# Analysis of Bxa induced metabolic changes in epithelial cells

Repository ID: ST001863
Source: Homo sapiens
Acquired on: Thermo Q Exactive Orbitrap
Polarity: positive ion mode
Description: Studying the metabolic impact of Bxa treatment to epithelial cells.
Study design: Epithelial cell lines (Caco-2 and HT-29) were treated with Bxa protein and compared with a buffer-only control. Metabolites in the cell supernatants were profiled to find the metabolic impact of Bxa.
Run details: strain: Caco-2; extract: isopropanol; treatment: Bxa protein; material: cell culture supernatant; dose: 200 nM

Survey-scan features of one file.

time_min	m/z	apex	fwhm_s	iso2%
1.82	354.337	4.2e5	4	3
1.82	561.312	3.9e5	4	-
1.82	282.030	4.5e5	3	-
1.83	265.003	6.0e7	3	-
1.83	279.019	2.1e6	3	-
1.83	501.990	1.3e6	3	-
1.83	310.062	1.2e6	3	-
1.83	237.993	6.7e5	3	-
1.83	223.977	5.1e5	3	-
1.83	241.004	2.5e5	4	-
1.83	487.974	1.9e5	2	-
1.83	283.051	1.9e5	3	-
1.84	367.133	1.8e6	5	4
1.84	352.322	4.7e5	4	-
1.85	266.001	2.1e5	5	-
1.85	249.206	3.1e5	2	-
1.86	295.014	2.3e5	2	-
1.87	355.064	8.6e6	4	4
1.88	336.326	1.1e6	2	-
1.88	233.175	2.7e5	2	-
1.90	228.196	1.2e6	2	-
1.90	235.154	4.5e5	2	-
1.90	526.432	2.9e5	2	4
1.90	101.060	2.8e5	2	-
1.90	244.191	2.5e5	2	-
1.90	438.379	2.2e5	2	-
1.91	183.078	7.8e5	2	-
1.91	198.185	6.0e5	6	-
1.91	482.406	2.6e5	2	-
1.91	570.458	2.1e5	4	6
1.95	614.484	2.1e5	4	8
1.96	552.061	1.9e5	10	-
1.98	262.180	7.1e5	10	-
1.99	713.068	1.2e6	11	79
1.99	336.054	2.9e5	11	-
1.99	338.051	5.8e5	11	-
1.99	340.048	4.9e5	10	-
1.99	287.044	3.0e5	10	-
1.99	283.050	2.9e5	11	-
1.99	179.041	2.8e5	10	-
1.99	177.044	2.7e5	10	-
1.99	446.054	1.9e5	10	-
2.00	709.074	5.0e5	11	-
2.00	711.070	9.4e5	11	-
2.00	717.062	5.2e5	11	-
2.00	285.047	4.6e5	11	-
2.01	288.290	2.5e5	11	-
2.01	330.301	2.4e5	10	-
2.01	719.059	2.2e5	11	-
2.10	367.133	2.5e6	5	4
2.10	198.185	3.5e5	8	-
2.17	198.185	3.7e5	5	-
2.23	335.106	1.0e6	9	4
2.25	217.107	3.8e5	3	-
2.25	235.118	2.2e5	3	-
2.26	438.379	2.8e5	3	3
2.26	228.196	2.4e6	2	1
2.27	226.180	5.8e5	2	-
2.27	244.191	5.6e5	2	-
2.27	369.080	3.4e5	2	3
2.27	355.064	8.2e6	8	4
2.27	198.185	8.7e5	2	-
2.29	207.159	8.7e5	3	5
2.29	231.072	2.6e5	2	-
2.29	377.046	2.4e5	10	4
2.31	198.185	3.3e5	15	-
2.36	172.133	3.1e5	6	-
2.41	194.081	7.3e5	6	-
2.50	380.164	1.5e6	16	2
2.53	114.037	4.5e5	2	-
2.55	335.106	3.1e7	11	4
2.55	160.043	2.0e7	13	-
2.55	176.071	6.9e6	13	-
2.55	357.088	2.6e6	11	5
2.55	352.133	1.5e6	11	-
2.55	162.038	9.0e5	6	-
2.56	691.187	9.9e5	11	-
2.56	114.037	4.8e5	9	-
2.58	161.046	1.3e6	13	-
2.58	307.111	2.0e5	13	-
2.59	305.096	2.3e5	13	-
2.59	349.086	1.0e6	12	2
2.59	267.098	4.1e5	16	-
2.59	335.118	2.0e5	8	-
2.64	198.185	2.2e5	6	-
2.69	177.074	3.0e5	1	-
2.80	242.100	1.9e5	2	-
2.81	318.136	6.1e5	22	-
2.81	202.107	2.8e5	2	-
2.82	220.118	1.5e7	11	1
2.83	242.100	2.2e5	5	-
2.83	202.107	3.1e5	4	-
2.90	196.170	1.9e5	1	-
2.99	198.185	2.9e5	21	-
3.05	198.185	3.0e5	3	-
3.09	198.185	3.0e5	3	-
3.10	196.170	2.2e5	39	-
3.15	86.060	2.3e5	16	-
3.20	198.185	3.1e5	2	-
3.21	114.091	5.9e5	2	-
3.23	198.185	3.0e5	2	-
3.25	114.091	1.9e6	3	-
3.28	198.185	3.1e5	2	-
3.30	114.091	2.4e6	3	-
3.34	114.091	2.5e6	3	-
3.34	198.185	3.1e5	2	-
3.36	114.091	2.2e6	2	-
3.39	198.185	3.0e5	2	-
3.41	198.185	3.0e5	1	-
3.43	114.091	1.2e6	2	-
3.47	114.091	1.1e6	4	-
3.47	198.185	3.0e5	6	-
3.48	251.078	3.3e5	17	-
3.48	137.046	2.0e5	13	-
3.53	425.138	2.2e5	22	-
3.53	123.055	3.9e6	2	-
3.56	123.055	7.7e6	2	-
3.61	124.058	7.7e5	10	-
3.61	153.041	1.9e5	10	-
3.62	123.055	1.1e7	7	-
3.67	123.055	1.0e7	3	-
3.69	179.041	1.9e5	21	-
3.71	123.055	8.5e6	4	-
3.79	198.185	2.7e5	3	-
3.80	123.055	3.9e6	3	-
3.83	262.180	3.2e5	67	-
3.86	179.041	2.0e5	2	-
3.88	179.041	2.1e5	2	-
3.89	198.185	2.8e5	5	-
3.91	123.055	6.4e5	2	-
3.92	179.041	2.2e5	2	-
3.98	179.041	2.3e5	3	-
4.04	245.077	2.7e5	14	-
4.06	179.041	2.6e5	4	-
4.13	160.043	3.5e5	5	4
4.13	179.041	2.9e5	5	-
4.14	177.044	2.9e5	43	-
4.16	195.123	2.0e5	11	-
4.20	709.073	5.9e5	106	-
4.22	177.044	3.1e5	3	-
4.23	198.185	2.5e5	3	-
4.24	177.044	3.4e5	3	-
4.26	169.036	2.2e5	12	-
4.29	287.044	3.7e5	60	-
4.29	719.059	2.7e5	64	-
4.29	713.067	1.4e6	64	-
4.29	711.070	1.2e6	64	-
4.29	715.064	1.1e6	64	-
4.29	717.062	6.4e5	64	-
4.29	499.058	2.1e5	57	-
4.29	391.054	2.0e5	50	-
4.30	198.185	2.4e5	3	-
4.31	554.058	2.0e5	55	-
4.32	198.185	2.3e5	2	-
4.32	444.057	2.2e5	58	-
4.34	283.050	3.6e5	60	-
4.35	285.047	5.8e5	60	-
4.35	177.044	3.7e5	27	-
4.35	338.051	7.8e5	60	-
4.35	340.048	6.1e5	61	-
4.35	179.041	3.6e5	22	-
4.35	342.045	2.6e5	56	-
4.35	552.061	2.4e5	54	-
4.36	336.054	3.7e5	61	-
4.37	446.054	2.4e5	60	-
4.39	553.059	2.1e5	51	-
4.50	310.130	4.5e5	11	-
4.53	309.127	2.8e6	11	-
4.53	323.106	1.1e6	11	4
4.53	325.122	3.3e5	12	-
4.63	179.041	3.2e5	7	-
4.67	179.041	3.4e5	3	-
4.68	358.332	4.3e5	12	3
4.68	168.066	2.8e5	3	-
4.69	288.290	1.1e7	13	1
4.69	316.321	4.5e6	13	2
4.69	262.180	1.4e6	21	1
4.69	330.301	1.2e6	13	2
4.70	179.041	3.2e5	2	-
4.72	198.185	2.1e5	3	-
4.73	168.066	6.9e5	14	-
4.73	377.146	4.1e5	4	2
4.74	239.149	2.0e5	7	-
4.75	309.127	2.3e6	8	4
4.76	198.185	2.7e5	10	-
4.76	203.053	3.8e5	2	-
4.76	515.170	3.4e5	8	4
4.78	180.087	2.8e5	4	-
4.78	203.053	3.9e5	2	-
4.82	198.097	1.0e6	13	-
4.82	180.087	3.5e5	3	1
4.84	137.046	7.6e5	1	-
4.89	137.046	1.5e6	6	-
4.89	180.087	3.7e5	5	-
4.92	214.090	3.0e6	63	-
4.92	198.185	2.6e5	2	-
4.94	215.093	3.1e5	61	6
4.94	198.185	2.8e5	2	-
4.95	158.027	2.4e5	15	-
4.97	150.055	6.2e5	9	-
4.97	198.185	2.9e5	2	-
4.98	168.066	7.1e5	10	-
5.01	158.027	2.2e5	12	-
5.02	198.185	3.0e5	3	-
5.03	141.959	2.0e5	6	-
5.05	381.112	6.4e5	9	-
5.08	203.053	7.8e5	22	-
5.08	152.057	3.0e5	5	-
5.09	403.094	3.1e5	8	4
5.10	298.115	3.9e5	10	-
5.10	426.170	2.0e5	8	-
5.11	263.074	3.0e5	13	-
5.19	203.053	6.3e5	3	-
5.19	257.075	1.9e5	7	-
5.22	198.185	3.2e5	57	-
5.24	158.027	2.1e5	6	-
5.31	196.170	2.2e5	28	-
5.32	141.959	4.2e5	15	-
5.32	182.985	1.9e5	10	20
5.33	158.027	1.9e5	28	-
5.35	190.050	2.7e5	3	-
5.35	122.096	2.7e5	11	-
5.39	144.982	2.7e5	35	-
5.42	122.096	2.9e5	4	-
5.46	436.227	8.9e5	3	5
5.47	205.068	5.9e6	15	1
5.48	402.243	5.1e5	3	4
5.53	244.079	5.2e5	12	1
5.54	122.096	3.0e5	9	-
5.56	196.170	2.1e5	8	-
5.60	222.085	1.1e6	4	-
5.60	388.228	2.8e5	3	-
5.63	196.170	2.0e5	6	-
5.64	358.332	4.2e5	10	-
5.64	367.238	4.5e5	3	3
5.65	420.200	1.9e5	2	4
5.67	335.095	2.0e5	9	-
5.68	442.147	8.9e5	8	-
5.68	330.301	1.1e6	11	2
5.68	381.254	2.6e5	4	3
5.70	292.104	7.0e5	4	-
5.70	262.180	6.8e5	9	-
5.72	130.050	5.1e5	3	-
5.75	130.050	7.0e5	1	-
5.77	229.975	2.1e5	8	-
5.78	244.264	2.7e5	15	-
5.79	316.321	4.8e6	21	2
5.82	370.202	7.0e5	3	7
5.82	130.050	8.8e5	7	-
5.83	262.180	8.5e5	8	-
5.84	112.050	4.5e5	4	-
5.84	258.109	3.2e5	4	-
5.85	290.296	1.9e5	16	-
5.87	404.186	3.2e5	2	3
5.87	130.050	6.8e5	6	-
5.87	166.072	3.9e5	2	-
5.90	235.079	2.0e5	8	-
5.90	288.290	1.3e7	17	-
5.91	122.096	2.6e5	4	-
5.94	122.096	2.5e5	5	-
5.94	356.186	1.9e5	3	-
5.95	141.959	3.5e5	3	-
5.96	144.982	9.2e5	4	-
5.99	214.253	5.7e5	3	-
5.99	301.036	2.3e5	5	43
5.99	198.185	2.2e5	3	-
6.00	112.051	2.2e5	4	-
6.00	244.093	1.9e5	4	-
6.02	180.077	2.0e5	3	-
6.02	198.087	9.4e6	4	1
6.02	122.096	2.2e5	4	-
6.03	367.239	3.8e5	3	3
6.03	145.050	8.8e5	2	-
6.04	141.959	2.1e5	1	-
6.06	127.039	1.6e6	1	-
6.08	130.159	1.4e6	1	-
6.08	443.049	3.2e5	1	34
6.08	141.959	3.0e5	1	-
6.08	397.043	2.9e5	1	-
6.08	739.159	2.6e5	1	9
6.09	353.117	3.4e6	11	4
6.10	360.150	1.8e7	7	3
6.10	325.113	6.7e6	7	2
6.10	343.124	2.4e6	6	2
6.10	127.039	2.1e6	5	-
6.10	145.050	2.0e6	6	-
6.10	289.092	2.0e6	7	1
6.10	163.060	9.8e5	7	-
6.10	97.028	9.6e5	7	-
6.10	259.081	8.7e5	7	-
6.10	180.087	8.3e5	7	1
6.10	85.028	8.1e5	5	-
6.10	198.097	7.5e5	6	-
6.10	307.103	6.7e5	7	-
6.10	342.140	3.3e5	5	2
6.10	527.159	2.6e5	7	4
6.10	522.203	2.0e5	5	-
6.11	130.159	3.0e6	4	-
6.11	131.162	2.5e5	4	-
6.12	85.028	6.7e5	2	-
6.12	702.267	1.9e5	6	8
6.12	112.050	1.8e6	2	-
6.14	228.269	2.6e5	3	-
6.14	228.098	2.9e5	3	-
6.15	198.087	2.8e5	4	-
6.15	112.050	1.9e6	3	-
6.15	455.189	3.1e5	3	3
6.16	381.080	2.3e5	10	-
6.18	365.106	1.0e7	21	3
6.21	122.096	2.0e5	5	-
6.22	144.982	1.6e6	3	48
6.22	126.022	3.0e5	4	4
6.23	144.982	1.7e6	5	48
6.23	121.966	2.9e5	8	-
6.24	141.959	2.7e5	1	-
6.25	353.937	2.6e5	8	45
6.32	203.053	2.3e5	3	-
6.39	124.087	2.0e5	4	-
6.39	196.170	2.3e5	20	-
6.40	372.202	2.7e5	3	-
6.45	124.087	2.5e5	3	-
6.46	122.096	2.9e5	16	-
6.46	198.185	3.5e5	32	-
6.48	170.081	2.3e6	4	-
6.50	146.980	2.0e5	6	-
6.54	152.071	3.8e5	3	-
6.54	124.087	2.8e5	2	-
6.55	114.066	8.4e5	1	-
6.57	114.066	3.9e6	1	-
6.57	170.081	5.6e6	7	1
6.57	171.084	5.1e5	18	-
6.59	289.047	1.9e5	3	43
6.60	249.107	3.0e5	3	-
6.61	114.066	1.4e7	4	-
6.61	227.125	2.4e6	3	-
6.61	136.048	8.7e5	4	-
6.61	115.069	6.6e5	2	-
6.65	249.061	3.4e5	2	-
6.65	205.097	5.3e6	3	1
6.65	188.070	4.5e6	3	1
6.65	365.106	6.6e5	3	2
6.65	782.570	4.5e5	3	-
6.65	227.079	2.6e5	2	-
6.69	788.616	1.3e6	3	13
6.69	786.601	6.4e5	3	-
6.69	784.585	3.1e5	3	-
6.70	170.081	5.3e6	9	-
6.70	152.071	4.5e5	13	-
6.70	774.601	1.9e5	3	14
6.72	760.585	2.5e6	3	12
6.72	758.570	3.0e5	3	-
6.76	196.170	2.2e5	21	-
6.77	198.185	2.9e5	15	-
6.78	734.570	5.3e5	3	11
6.79	74.096	2.1e5	10	-
6.81	120.081	1.6e6	2	-
6.82	174.136	2.4e5	1	-
6.83	103.054	4.6e5	1	-
6.83	120.081	7.8e6	2	-
6.85	210.050	1.1e6	5	-
6.85	175.140	2.2e5	2	-
6.85	584.172	1.9e5	4	-
6.85	166.086	2.3e7	4	-
6.85	120.081	9.4e6	3	-
6.85	103.054	6.0e5	2	-
6.85	397.112	5.2e5	4	2
6.85	149.060	2.7e5	3	-
6.85	131.049	2.5e5	3	-
6.86	167.089	2.4e6	2	-
6.86	365.106	9.3e5	4	2
6.86	188.068	2.2e5	3	-
6.86	128.131	7.3e5	2	-
6.86	173.130	2.8e5	3	4
6.87	174.136	2.9e6	4	-
6.87	121.084	8.5e5	2	-
6.91	170.081	4.8e6	3	1
6.91	152.071	4.1e5	6	-
6.94	120.081	5.2e5	2	-
6.94	365.106	7.2e5	3	3
6.94	204.063	4.4e5	2	-
6.95	182.081	6.5e6	4	1
6.95	165.055	1.6e6	4	1
6.95	136.076	9.1e5	4	-
6.95	226.045	7.9e5	6	1
6.95	123.044	2.8e5	2	-
6.95	147.044	2.2e5	4	-
6.95	632.157	2.0e5	4	6
6.96	429.101	4.1e5	5	3
7.00	196.170	2.1e5	6	-
7.02	198.185	2.7e5	7	-
7.05	132.102	7.9e5	1	-
7.05	86.096	2.8e5	1	-
7.05	171.084	3.4e5	7	-
7.05	152.071	3.2e5	5	-
7.07	86.096	2.9e6	3	-
7.09	312.041	2.6e5	6	-
7.10	132.102	1.4e7	3	-
7.10	86.096	4.6e6	2	-
7.10	176.066	7.2e5	6	-
7.11	86.096	4.4e6	1	-
